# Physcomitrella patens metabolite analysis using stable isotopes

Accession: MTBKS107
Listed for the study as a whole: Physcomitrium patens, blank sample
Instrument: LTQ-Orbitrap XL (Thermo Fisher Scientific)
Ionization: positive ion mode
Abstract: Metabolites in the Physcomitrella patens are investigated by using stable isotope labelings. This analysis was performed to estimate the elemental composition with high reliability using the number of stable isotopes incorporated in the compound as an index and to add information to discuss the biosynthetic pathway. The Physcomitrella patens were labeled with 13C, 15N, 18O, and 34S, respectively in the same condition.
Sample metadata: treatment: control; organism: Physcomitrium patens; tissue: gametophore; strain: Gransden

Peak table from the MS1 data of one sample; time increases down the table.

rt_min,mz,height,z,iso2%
4.61,161.011,2.2e4,-,-
4.61,119.014,2.2e4,-,-
4.61,182.962,2.1e4,-,-
4.61,151.023,2.1e4,-,-
4.61,242.914,2.0e4,-,-
4.61,410.923,2.0e4,-,-
4.61,202.038,2.0e4,-,-
4.61,170.066,2.0e4,-,-
4.61,339.967,2.0e4,-,-
4.61,151.049,1.9e4,-,-
4.61,349.918,1.9e4,-,-
4.61,270.946,1.9e4,-,-
4.64,182.985,1.7e5,-,-
4.64,122.532,1.5e5,-,-
4.64,267.929,9.8e4,-,-
4.64,308.955,8.6e4,1,9
4.64,110.006,5.4e4,-,-
4.64,110.011,5.3e4,-,-
4.64,162.563,4.6e4,-,-
4.64,240.917,4.0e4,-,-
4.64,181.988,3.5e4,-,-
4.64,283.941,3.5e4,-,-
4.64,150.494,3.4e4,-,-
4.64,279.911,3.3e4,-,-
4.64,140.962,2.7e4,-,-
4.64,285.939,2.4e4,-,-
4.64,110.003,2.3e4,-,-
4.64,168.025,2.3e4,-,-
4.64,167.963,2.3e4,-,-
4.64,110.012,2.2e4,-,-
4.64,244.947,2.0e4,-,-
4.64,128.934,1.9e4,-,-
4.64,151.492,1.9e4,-,-
4.67,141.959,1.4e5,-,-
4.67,126.937,3.2e4,-,-
4.71,158.961,1.2e5,-,-
4.74,122.586,5.2e4,-,-
4.78,228.171,2.7e4,-,-
4.83,158.961,1.5e5,1,-
4.83,199.988,5.2e4,-,-
4.83,111.020,3.9e4,-,-
4.83,191.954,3.0e4,-,-
4.83,279.004,2.7e4,-,-
4.83,184.986,2.7e4,-,-
4.83,209.964,1.9e4,-,-
4.87,119.107,5.1e4,1,-
4.87,139.098,3.0e4,-,-
4.92,195.088,8.7e4,1,-
4.92,163.133,6.5e4,1,-
4.92,436.342,4.5e4,1,-
4.92,204.027,3.8e4,-,-
4.92,392.288,3.7e4,1,-
4.92,102.571,3.7e4,-,-
4.92,113.964,3.0e4,-,-
4.92,132.004,2.2e4,-,-
4.96,189.980,2.0e4,-,-
4.96,213.179,1.9e4,-,-
5.01,141.959,1.7e5,1,-
5.01,130.086,1.0e5,1,-
5.01,153.127,2.8e4,-,-
5.05,110.020,4.4e4,-,-
5.05,179.070,4.2e4,1,-
5.05,133.097,4.0e4,-,-
5.05,250.051,2.6e4,-,-
5.05,1092.383,2.3e4,1,-
5.09,158.003,1.4e5,-,-
5.09,147.110,2.7e4,-,-
5.13,102.055,1.7e5,-,-
5.13,201.993,1.1e5,-,-
5.13,960.340,7.6e4,-,-
5.13,161.128,2.6e4,-,-
5.17,429.240,6.8e4,-,-
5.21,140.011,1.7e5,-,-
5.21,258.899,5.1e4,-,-
5.21,201.089,5.0e4,-,-
5.21,285.991,4.2e4,-,-
5.21,209.105,3.1e4,-,-
5.24,612.717,1.9e5,-,-
5.24,276.871,1.3e5,-,-
5.24,510.784,9.8e4,-,-
5.24,678.706,9.7e4,-,-
5.24,231.989,9.2e4,-,-
5.24,594.745,8.7e4,-,-
5.24,762.668,8.5e4,-,-
5.24,194.033,7.5e4,-,-
5.24,206.889,7.4e4,-,-
5.24,846.629,7.2e4,-,-
5.24,426.822,6.9e4,-,-
5.24,930.591,6.2e4,-,-
5.24,821.621,5.5e4,-,-
5.24,848.627,5.3e4,-,-
5.24,932.589,5.3e4,-,-
5.24,342.861,5.1e4,-,-
5.24,680.704,4.8e4,-,-
5.24,192.910,4.5e4,-,-
5.24,764.666,4.4e4,-,-
5.24,1014.552,4.0e4,-,-
5.24,737.660,3.8e4,-,-
5.24,614.715,3.6e4,-,-
5.24,1016.550,3.2e4,-,-
5.24,122.929,2.7e4,-,-
5.24,653.793,2.6e4,-,-
5.24,287.162,2.5e4,-,-
5.27,630.689,1.5e5,-,-
5.27,1032.524,1.2e5,-,-
5.27,1030.526,1.2e5,-,-
5.27,360.833,1.2e5,-,-
5.27,787.628,1.1e5,1,-
5.27,829.608,1.0e5,-,-
5.27,745.647,1.0e5,1,-
5.27,871.589,9.9e4,1,-
5.27,786.629,9.5e4,-,-
5.27,703.666,9.5e4,-,-
5.27,830.608,9.2e4,-,-
5.27,913.570,8.9e4,-,-
5.27,532.714,8.6e4,-,-
5.27,914.569,8.4e4,1,-
5.27,1116.486,8.3e4,-,-
5.27,744.648,7.6e4,-,-
5.27,955.551,7.4e4,1,-
5.27,997.531,7.2e4,-,-
5.27,315.950,7.2e4,-,-
5.27,668.673,7.0e4,-,-
5.27,702.667,6.9e4,-,-
5.27,828.609,6.6e4,-,-
5.27,651.795,6.5e4,-,-
5.27,866.598,6.4e4,-,-
5.27,950.560,6.4e4,-,-
5.27,1114.488,5.9e4,-,-
5.27,364.791,5.6e4,-,-
5.27,912.571,5.6e4,-,-
5.27,782.637,5.4e4,-,-
5.27,698.676,5.2e4,-,-
5.27,1040.512,5.0e4,-,-
5.27,1134.458,4.7e4,-,-
5.27,280.830,4.6e4,-,-
5.27,290.841,4.4e4,-,-
5.27,660.686,4.3e4,-,-
5.27,996.532,4.3e4,-,-
5.27,290.854,4.3e4,-,-
5.27,290.838,4.1e4,-,-
5.27,530.754,3.6e4,-,-
5.27,446.792,2.9e4,-,-
5.27,956.052,2.0e4,-,-
5.30,882.572,1.9e5,-,-
5.30,634.647,1.9e5,-,-
5.30,294.843,1.8e5,-,-
5.30,550.686,1.8e5,-,-
5.30,802.570,1.8e5,-,-
5.30,714.650,1.8e5,-,-
5.30,884.534,1.8e5,-,-
5.30,753.634,1.8e5,1,31
5.30,718.608,1.7e5,-,-
5.30,462.766,1.6e5,-,-
5.30,966.534,1.5e5,-,-
5.30,466.724,1.5e5,-,-
5.30,1132.460,1.4e5,-,-
5.30,921.557,1.4e5,1,-
5.30,752.635,1.3e5,-,-
5.30,382.763,1.3e5,-,-
5.30,168.930,1.2e5,-,-
5.30,1130.461,1.1e5,1,-
5.30,669.673,1.1e5,1,-
5.30,1050.496,1.1e5,-,-
5.30,836.596,1.1e5,-,-
5.30,227.116,9.9e4,-,-
5.30,298.802,9.3e4,-,-
5.30,1005.518,8.8e4,1,-
5.30,378.805,8.3e4,-,-
5.30,920.558,7.8e4,-,-
5.30,122.922,7.3e4,-,-
5.30,214.840,7.1e4,-,-
5.30,1216.421,6.7e4,-,-
5.30,399.911,6.5e4,-,-
5.30,122.920,6.1e4,-,-
5.30,954.552,5.8e4,-,-
5.30,122.921,5.8e4,-,-
5.30,1004.520,5.6e4,-,-
5.30,1089.479,5.4e4,1,-
5.30,567.834,5.4e4,-,-
5.30,483.873,5.0e4,-,-
5.30,210.882,5.0e4,-,-
5.30,796.116,4.8e4,-,-
5.30,884.568,4.2e4,-,-
5.30,880.078,3.8e4,-,-
5.30,922.059,3.2e4,-,-
5.33,844.716,3.4e4,-,-
5.36,570.902,1.0e5,-,-
5.36,738.825,8.6e4,-,-
5.36,592.833,7.5e4,-,-
5.36,175.111,6.1e4,-,-
5.36,175.127,5.8e4,-,-
5.36,760.755,5.8e4,-,-
5.36,508.872,5.6e4,-,-
5.36,175.107,4.3e4,-,-
5.36,197.723,3.2e4,-,-
5.36,175.099,2.2e4,-,-
5.36,430.243,1.9e4,-,-
5.38,418.018,1.3e5,-,-
5.38,386.954,1.3e5,-,-
5.38,554.174,1.3e5,-,-
5.38,592.130,1.2e5,-,-
5.38,561.066,8.2e4,-,-
5.38,470.915,6.2e4,-,-
5.38,197.101,3.1e4,-,-
5.38,424.910,2.8e4,-,-
5.41,516.218,1.8e5,-,-
5.41,447.198,1.2e5,-,-
5.41,523.110,9.6e4,-,-
5.41,485.154,7.8e4,-,-
5.41,293.117,3.1e4,-,-
5.44,440.074,1.2e5,-,-
5.44,182.985,7.5e4,-,-
5.44,217.100,7.2e4,2,-
5.44,478.030,6.6e4,-,-
5.44,144.075,5.2e4,-,-
5.44,154.134,4.9e4,-,-
5.44,319.188,4.8e4,-,-
5.44,433.193,3.6e4,-,-
5.44,273.086,3.4e4,-,-
5.44,129.576,3.0e4,-,-
5.47,133.558,1.5e5,-,-
5.47,138.581,1.4e5,-,-
5.47,286.140,1.2e5,-,-
5.47,310.810,9.0e4,-,-
5.47,276.155,7.6e4,-,-
5.47,336.949,7.1e4,-,-
5.47,409.010,6.7e4,-,-
5.47,265.139,6.6e4,-,-
5.47,158.003,4.5e4,-,-
5.47,123.079,4.5e4,-,-
5.47,349.073,4.1e4,-,-
5.47,272.854,4.0e4,-,-
5.47,136.931,3.7e4,-,-
5.47,234.947,3.6e4,-,-
5.47,337.172,3.4e4,-,-
5.47,133.050,3.0e4,-,-
5.47,473.105,2.6e4,-,-
5.50,427.165,1.7e5,1,-
5.50,214.086,1.6e5,2,-
5.50,299.117,1.4e5,1,-
5.50,401.035,1.3e5,-,-
5.50,265.129,1.3e5,-,-
5.50,265.098,1.3e5,1,-
5.50,499.003,1.1e5,-,-
5.50,265.122,8.5e4,1,-
5.50,435.149,8.0e4,1,-
5.50,265.094,7.5e4,-,-
5.50,265.085,6.6e4,-,-
5.50,434.916,6.1e4,-,-
5.50,373.030,6.1e4,-,-
5.50,265.154,5.9e4,-,-
5.50,265.072,4.7e4,-,-
5.50,265.068,4.6e4,-,-
5.50,265.079,4.4e4,-,-
5.50,283.122,4.0e4,-,-
5.50,533.117,3.8e4,-,-
5.50,265.149,3.6e4,-,-
5.50,537.191,3.5e4,-,-
5.50,133.074,3.5e4,-,-
5.50,230.635,3.5e4,-,-
5.50,201.993,2.7e4,-,-
5.50,265.057,2.5e4,-,-
5.50,265.048,2.1e4,-,-
5.50,265.208,2.0e4,-,-
5.50,564.180,1.9e4,-,-
5.50,265.045,1.9e4,-,-
5.53,335.074,1.6e5,-,-
5.53,278.064,1.4e5,-,-
5.53,160.576,1.3e5,-,-
5.53,623.110,1.3e5,1,-
5.53,134.559,7.6e4,-,-
5.53,225.016,6.6e4,-,-
5.53,179.982,6.2e4,-,-
5.53,155.570,5.8e4,-,-
5.53,521.067,4.9e4,-,-
5.53,504.099,4.5e4,-,-
5.53,363.079,4.4e4,-,-
5.53,123.075,4.2e4,-,-
5.53,277.151,3.2e4,-,-
5.53,179.070,3.1e4,-,-
5.53,137.574,3.0e4,-,-
5.53,559.023,2.9e4,-,-
5.53,265.614,1.9e4,-,-
5.53,240.108,1.9e4,-,-
5.55,320.145,1.9e5,1,-
5.55,265.119,1.4e5,1,-
5.55,336.070,1.3e5,-,-
5.55,144.006,1.0e5,-,-
5.55,345.036,7.3e4,-,-
5.55,232.980,7.0e4,-,-
5.55,133.054,5.8e4,-,-
5.55,266.120,4.9e4,-,-
5.55,265.142,4.6e4,-,-
5.55,200.076,4.0e4,-,-
5.55,265.054,2.9e4,-,-
5.55,463.133,2.8e4,-,-
5.55,265.161,2.7e4,-,-
5.55,265.175,2.6e4,-,-
5.55,265.063,2.2e4,-,-
5.55,355.983,2.1e4,-,-
5.55,127.039,2.0e4,-,-
5.55,307.161,2.0e4,-,-
5.58,440.116,1.6e5,-,-
5.58,171.017,1.4e5,-,-
5.58,247.069,1.3e5,-,-
5.58,569.090,1.3e5,-,-
5.58,106.048,1.3e5,-,-
5.58,399.145,1.3e5,-,-
5.58,626.110,8.9e4,-,-
5.58,260.053,8.5e4,-,-
5.58,133.066,7.4e4,-,-
5.58,539.081,6.6e4,-,-
5.58,106.046,5.8e4,-,-
5.58,186.956,5.7e4,-,-
5.58,141.959,5.6e4,-,-
5.58,133.068,5.5e4,-,-
5.58,145.119,5.5e4,-,-
5.58,133.053,4.7e4,-,-
5.58,106.044,3.7e4,-,-
5.58,265.076,3.7e4,-,-
5.58,133.054,3.7e4,-,-
5.58,133.051,3.7e4,-,-
5.58,106.045,3.3e4,-,-
5.58,133.072,3.2e4,-,-
5.58,133.048,2.8e4,-,-
5.58,158.961,2.7e4,-,-
5.58,265.065,2.6e4,-,-
5.58,166.576,2.5e4,-,-
5.58,265.080,2.4e4,-,-
5.58,163.071,2.4e4,-,-
5.58,329.003,2.3e4,-,-
5.58,476.093,2.2e4,-,-
5.61,423.101,1.5e5,-,-
5.61,382.075,1.3e5,-,-
5.61,309.060,1.1e5,-,-
5.61,409.085,9.3e4,-,-
5.61,467.127,9.1e4,-,-
5.61,448.166,8.8e4,-,-
5.61,268.102,8.2e4,-,-
5.61,332.145,6.2e4,-,-
5.61,528.132,4.7e4,-,-
5.61,156.077,4.5e4,-,-
5.61,475.177,4.5e4,-,-
5.61,235.181,2.8e4,-,-
5.61,578.473,2.6e4,-,-
5.61,275.053,2.4e4,-,-
5.61,291.048,2.1e4,-,-
5.64,143.063,1.5e5,-,-
5.64,505.023,1.5e5,-,-
5.64,189.135,1.4e5,-,-
5.64,216.063,8.4e4,-,-
5.64,336.080,6.3e4,-,-
5.64,150.076,4.4e4,-,-
5.64,273.037,4.3e4,-,-
5.64,277.139,4.0e4,-,-
5.64,238.928,3.1e4,-,-
5.64,239.936,2.1e4,-,-
5.67,231.038,1.3e5,-,-
5.67,435.041,9.4e4,-,-
5.67,239.087,8.9e4,-,-
5.67,359.014,8.5e4,-,-
5.67,424.085,4.8e4,-,-
5.67,446.834,4.5e4,-,-
5.67,441.100,3.9e4,-,-
5.67,672.105,2.7e4,-,-
5.67,277.032,2.3e4,-,-
5.67,259.021,2.1e4,-,-
5.70,392.915,1.9e5,-,-
5.70,391.182,1.9e5,1,-
5.70,630.995,1.7e5,-,-
5.70,658.990,1.5e5,-,-
5.70,533.018,1.4e5,-,-
5.70,196.095,1.3e5,-,-
5.70,427.976,1.2e5,-,-
5.70,658.006,9.8e4,-,-
5.70,475.084,9.0e4,-,-
5.70,671.038,9.0e4,-,-
5.70,525.953,8.8e4,-,-
5.70,560.029,8.8e4,-,-
5.70,728.972,7.9e4,-,-
5.70,623.929,7.6e4,-,-
5.70,546.050,7.6e4,-,-
5.70,329.999,6.6e4,-,-
5.70,134.048,6.4e4,-,-
5.70,644.027,6.3e4,-,-
5.70,266.098,6.1e4,-,-
5.70,854.944,6.0e4,-,-
5.70,291.907,5.2e4,-,-
5.70,364.075,5.0e4,-,-
5.70,337.064,4.9e4,-,-
5.70,156.042,4.7e4,-,-
5.70,252.119,4.2e4,-,-
5.70,563.909,3.9e4,-,-
5.70,188.626,3.7e4,-,-
5.70,578.346,3.7e4,-,-
5.70,348.857,3.7e4,-,-
5.70,231.026,3.3e4,-,-
5.70,465.932,3.2e4,-,-
5.70,134.040,3.2e4,-,-
